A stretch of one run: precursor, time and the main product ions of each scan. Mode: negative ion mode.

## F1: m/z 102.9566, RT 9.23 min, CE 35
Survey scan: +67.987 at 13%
56.030 999
62.919 898
69.884 921
79.104 938

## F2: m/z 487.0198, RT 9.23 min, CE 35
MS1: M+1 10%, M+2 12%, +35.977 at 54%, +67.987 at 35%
61.988 160
146.966 196
216.990 56
252.989 68
266.986 100
272.995 61
302.986 999
316.983 162
322.992 966
323.013 57
342.998 555
363.005 357
383.012 103
386.989 63

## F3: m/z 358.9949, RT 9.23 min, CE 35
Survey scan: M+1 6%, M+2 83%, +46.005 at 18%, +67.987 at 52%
61.988 76
92.995 136
164.927 71
204.989 135
232.984 91
254.986 999
274.993 173
278.987 60
279.006 60
280.106 61
284.241 59
294.997 80
298.977 90
298.994 92

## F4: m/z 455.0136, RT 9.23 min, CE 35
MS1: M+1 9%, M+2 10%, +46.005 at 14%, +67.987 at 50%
61.988 84
112.985 85
227.201 100
240.990 91
254.987 64
281.003 51
288.990 44
290.986 999
304.983 150
306.981 56
310.992 578
328.983 63
330.999 446
351.005 122

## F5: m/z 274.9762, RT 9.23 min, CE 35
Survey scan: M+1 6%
61.988 115
68.937 84
68.995 163
92.995 999
117.022 78
130.992 452
158.987 653
170.986 86
174.982 104
205.883 70
254.987 73
274.976 460

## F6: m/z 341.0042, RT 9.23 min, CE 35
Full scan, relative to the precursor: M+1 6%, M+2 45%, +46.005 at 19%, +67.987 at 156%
61.988 240
68.995 159
112.985 135
146.966 148
192.989 325
216.989 999
229.084 167
230.986 347
236.995 665
254.986 216
257.002 200
273.074 220
280.985 154
320.979 172

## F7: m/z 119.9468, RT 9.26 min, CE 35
56.783 41
60.543 42
61.988 999
78.871 42
107.445 41
108.129 45
110.754 40
117.531 51

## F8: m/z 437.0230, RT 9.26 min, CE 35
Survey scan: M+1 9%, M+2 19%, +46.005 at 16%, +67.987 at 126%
61.988 430
112.985 136
164.927 402
174.956 245
216.989 341
240.989 129
252.989 511
266.986 999
272.995 870
286.992 264
293.001 650
310.974 140
313.008 395
332.977 385

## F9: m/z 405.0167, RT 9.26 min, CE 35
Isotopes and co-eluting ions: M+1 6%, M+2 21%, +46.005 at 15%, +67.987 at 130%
61.988 284
92.995 154
112.985 125
154.992 129
192.989 122
204.989 185
232.985 158
240.989 930
254.986 999
260.995 896
281.002 602
284.979 134
301.007 338
320.977 245

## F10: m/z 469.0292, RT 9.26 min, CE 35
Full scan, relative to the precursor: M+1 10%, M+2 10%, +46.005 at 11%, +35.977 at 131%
61.988 655
112.985 204
129.975 594
264.989 565
266.986 261
278.986 551
284.995 831
298.993 141
305.001 999
316.983 151
325.007 521
344.978 349
345.014 348
364.983 159

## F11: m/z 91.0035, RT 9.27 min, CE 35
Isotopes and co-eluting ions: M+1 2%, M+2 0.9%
50.680 738
51.496 800
59.069 792
62.411 710
64.579 862
66.321 770
70.465 999
73.654 776
85.076 755

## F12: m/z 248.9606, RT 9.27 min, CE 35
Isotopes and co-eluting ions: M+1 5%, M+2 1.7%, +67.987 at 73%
112.985 999

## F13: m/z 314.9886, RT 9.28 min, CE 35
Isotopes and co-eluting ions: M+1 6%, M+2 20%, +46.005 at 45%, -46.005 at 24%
55.049 106
65.094 93
68.995 999
97.992 106
112.985 914
117.895 101
232.257 96
249.031 108
275.063 116
294.981 158
295.000 114

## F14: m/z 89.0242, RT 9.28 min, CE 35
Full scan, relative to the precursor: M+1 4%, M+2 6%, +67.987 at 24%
83.381 132
83.480 158
89.024 999

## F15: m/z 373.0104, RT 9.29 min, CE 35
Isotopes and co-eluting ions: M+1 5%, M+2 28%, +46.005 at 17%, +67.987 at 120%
61.988 127
174.955 136
178.992 161
192.989 143
216.989 227
228.989 899
242.986 316
248.995 999
264.989 114
266.986 269
269.002 429
292.985 145
308.977 120
312.990 141

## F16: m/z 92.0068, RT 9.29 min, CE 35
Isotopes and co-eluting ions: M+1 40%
65.747 936
72.936 999

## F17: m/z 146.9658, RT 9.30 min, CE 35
61.988 999

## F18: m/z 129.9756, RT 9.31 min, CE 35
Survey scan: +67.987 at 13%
61.988 999

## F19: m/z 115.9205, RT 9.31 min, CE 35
59.917 113
99.925 999
108.920 117
115.920 775

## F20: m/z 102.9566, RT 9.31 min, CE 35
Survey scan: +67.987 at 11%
60.004 879
68.002 842
68.053 925
98.019 999

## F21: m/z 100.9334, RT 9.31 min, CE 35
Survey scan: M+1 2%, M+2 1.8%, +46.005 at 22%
57.384 999
62.475 954
63.224 790
64.397 822
70.531 819
95.231 878

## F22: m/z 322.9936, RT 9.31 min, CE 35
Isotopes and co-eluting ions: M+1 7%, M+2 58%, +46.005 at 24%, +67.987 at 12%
61.988 690
102.956 236
112.985 282
119.947 832
154.992 273
166.992 168
178.992 518
192.989 398
198.999 305
216.989 814
219.005 303
254.986 361
282.981 999
302.987 456

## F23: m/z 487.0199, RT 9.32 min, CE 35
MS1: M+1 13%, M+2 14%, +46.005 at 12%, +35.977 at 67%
61.988 190
146.965 129
252.989 75
266.986 155
272.995 127
302.986 943
316.983 171
318.981 84
320.996 84
322.992 999
342.998 575
363.005 439
382.974 56
383.010 127

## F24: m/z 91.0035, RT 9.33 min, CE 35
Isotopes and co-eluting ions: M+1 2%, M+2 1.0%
50.035 782
59.856 912
60.939 807
64.238 999
70.584 739
75.670 884
78.861 907
79.250 747
89.129 771

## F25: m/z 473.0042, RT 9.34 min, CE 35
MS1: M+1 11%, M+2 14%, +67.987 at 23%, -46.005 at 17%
61.988 102
278.986 101
298.991 60
306.981 63
328.983 999
342.980 42
344.978 47
348.989 547
368.995 227
392.977 59

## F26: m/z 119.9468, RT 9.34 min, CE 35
61.988 999
71.376 45
74.469 45
90.570 42
97.175 42
111.728 44

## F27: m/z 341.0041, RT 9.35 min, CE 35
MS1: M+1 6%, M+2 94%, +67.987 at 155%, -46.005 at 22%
61.988 338
68.995 157
92.995 275
119.946 198
154.992 143
192.989 144
204.988 152
216.989 999
230.986 162
236.995 710
254.986 351
257.002 339
272.995 144
320.977 164

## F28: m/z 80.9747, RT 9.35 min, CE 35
63.251 694
63.643 999
65.443 656
66.711 724
68.959 842

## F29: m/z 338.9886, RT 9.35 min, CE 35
61.988 106
92.995 134
116.995 91
137.121 86
154.992 125
182.987 133
183.012 999
184.020 166
204.989 186
232.984 117
254.986 329
278.986 225
298.976 201
298.993 187

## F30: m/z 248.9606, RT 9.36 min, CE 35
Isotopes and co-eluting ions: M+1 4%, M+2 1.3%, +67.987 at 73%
112.985 999
136.909 46
177.092 57
205.087 65

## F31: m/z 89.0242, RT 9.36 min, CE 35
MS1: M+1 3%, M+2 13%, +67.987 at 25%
68.684 193
72.239 192
80.370 191
84.381 204
89.024 999

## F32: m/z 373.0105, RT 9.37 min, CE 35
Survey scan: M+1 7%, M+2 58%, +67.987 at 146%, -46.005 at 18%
92.995 151
154.992 130
174.955 188
228.989 999
242.986 167
248.995 682
254.986 145
266.986 280
269.002 431
289.008 123
292.985 230
304.983 155
332.978 153
352.984 154

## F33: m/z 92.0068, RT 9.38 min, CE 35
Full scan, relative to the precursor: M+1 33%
54.007 912
55.827 930
57.643 921
60.487 806
63.666 896
68.385 999

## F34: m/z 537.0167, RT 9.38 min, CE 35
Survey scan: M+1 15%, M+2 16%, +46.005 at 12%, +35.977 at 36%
61.988 324
112.985 172
129.975 415
265.950 80
302.986 165
322.992 138
330.981 83
342.998 99
352.983 999
366.980 74
372.989 767
392.995 456
413.002 259
433.006 81

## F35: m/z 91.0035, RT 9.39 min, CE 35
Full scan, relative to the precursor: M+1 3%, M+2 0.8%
55.714 999
55.821 843
56.655 835
67.008 826
73.359 889
89.093 837

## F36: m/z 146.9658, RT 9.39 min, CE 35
61.988 999

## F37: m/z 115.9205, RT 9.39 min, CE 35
67.927 104
96.001 117
99.925 999
115.920 971

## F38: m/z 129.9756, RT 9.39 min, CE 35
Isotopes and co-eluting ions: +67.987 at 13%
61.988 999

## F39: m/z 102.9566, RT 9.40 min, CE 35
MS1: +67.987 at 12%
53.832 889
54.417 999

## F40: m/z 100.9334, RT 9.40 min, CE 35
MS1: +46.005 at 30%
53.292 938
55.157 775
57.853 782
58.551 740
60.985 999
62.403 795
65.237 928
65.667 888
78.777 812
89.588 817

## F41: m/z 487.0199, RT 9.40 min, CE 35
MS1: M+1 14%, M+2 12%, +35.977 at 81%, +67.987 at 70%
61.988 254
146.965 201
266.986 170
272.995 106
290.987 69
302.986 827
316.982 216
320.997 90
322.992 999
342.999 683
363.005 462
382.974 68
383.012 86
386.988 124

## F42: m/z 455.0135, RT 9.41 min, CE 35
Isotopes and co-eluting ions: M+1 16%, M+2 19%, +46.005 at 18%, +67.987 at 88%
61.988 228
112.985 144
192.989 94
216.990 99
227.201 344
240.989 214
254.986 94
290.986 999
304.983 342
306.980 102
310.992 714
328.984 122
330.998 606
351.004 169

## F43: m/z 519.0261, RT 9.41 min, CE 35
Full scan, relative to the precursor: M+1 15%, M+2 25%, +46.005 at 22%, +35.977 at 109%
61.988 202
228.990 119
305.002 112
314.986 999
328.982 337
334.992 906
354.999 815
375.005 456
394.974 188
395.011 290
414.981 137
415.016 115
418.998 102
439.002 101

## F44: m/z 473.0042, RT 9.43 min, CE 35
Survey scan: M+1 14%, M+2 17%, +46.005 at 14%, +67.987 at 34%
61.988 130
96.969 129
112.985 53
278.985 176
298.993 92
306.980 82
326.988 67
328.960 51
328.983 999
348.989 658
368.995 237
389.000 68
392.977 56
412.983 57

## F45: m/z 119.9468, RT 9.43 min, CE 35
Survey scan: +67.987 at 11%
54.599 86
61.372 101
61.988 999
74.578 98
75.754 85
90.219 85
91.550 87

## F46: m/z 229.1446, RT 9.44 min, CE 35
68.995 837
92.928 879
92.995 935
126.988 536
132.981 999
160.976 923
182.988 627
229.145 801

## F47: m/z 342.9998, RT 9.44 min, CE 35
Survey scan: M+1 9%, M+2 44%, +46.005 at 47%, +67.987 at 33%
68.995 246
112.985 299
137.098 165
192.989 270
208.984 183
216.989 764
220.196 163
242.988 195
254.986 461
282.981 999
298.694 199
302.987 636
303.007 213
322.993 371

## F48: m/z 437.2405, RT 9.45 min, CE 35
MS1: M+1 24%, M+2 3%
61.988 999

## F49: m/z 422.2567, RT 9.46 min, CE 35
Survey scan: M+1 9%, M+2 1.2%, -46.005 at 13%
278.986 40
298.992 40
374.245 138
375.248 412
376.251 999
377.253 50

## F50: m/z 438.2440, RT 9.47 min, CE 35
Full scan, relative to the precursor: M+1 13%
61.988 999

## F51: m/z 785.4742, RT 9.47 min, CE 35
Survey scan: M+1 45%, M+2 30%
50.065 91
58.074 89
118.160 86
165.103 85
176.950 87
253.217 647
254.221 103
309.148 112
339.699 92
374.246 294
410.222 999
520.981 88
596.879 90
717.471 277

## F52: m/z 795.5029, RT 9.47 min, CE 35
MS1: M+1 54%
374.245 999

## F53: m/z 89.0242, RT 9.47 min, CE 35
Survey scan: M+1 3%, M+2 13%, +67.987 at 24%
61.596 223
62.603 246
66.153 235
68.587 219
89.024 999

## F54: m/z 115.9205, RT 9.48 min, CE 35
58.321 91
62.812 104
64.543 103
99.925 999
115.920 819

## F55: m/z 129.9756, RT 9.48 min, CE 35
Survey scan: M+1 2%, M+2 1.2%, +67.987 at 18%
61.988 999

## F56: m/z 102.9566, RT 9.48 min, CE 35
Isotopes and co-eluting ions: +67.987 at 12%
58.584 727
65.815 707
73.855 717
92.776 999
96.969 818
100.664 776

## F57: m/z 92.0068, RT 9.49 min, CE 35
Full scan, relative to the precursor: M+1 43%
63.202 960
64.408 999
70.103 991

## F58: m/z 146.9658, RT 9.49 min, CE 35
61.988 999

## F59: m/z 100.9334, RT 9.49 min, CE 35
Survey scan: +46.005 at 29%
55.604 720
57.949 647
62.207 839
73.628 691
79.406 803
79.636 761
81.807 999
81.810 773
93.184 681
95.415 687
95.711 735

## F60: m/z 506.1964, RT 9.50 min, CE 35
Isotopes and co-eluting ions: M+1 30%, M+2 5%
61.988 53
100.933 999
130.944 588

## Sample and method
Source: Vibrio cholerae
MS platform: Thermo Fusion Orbitrap
Study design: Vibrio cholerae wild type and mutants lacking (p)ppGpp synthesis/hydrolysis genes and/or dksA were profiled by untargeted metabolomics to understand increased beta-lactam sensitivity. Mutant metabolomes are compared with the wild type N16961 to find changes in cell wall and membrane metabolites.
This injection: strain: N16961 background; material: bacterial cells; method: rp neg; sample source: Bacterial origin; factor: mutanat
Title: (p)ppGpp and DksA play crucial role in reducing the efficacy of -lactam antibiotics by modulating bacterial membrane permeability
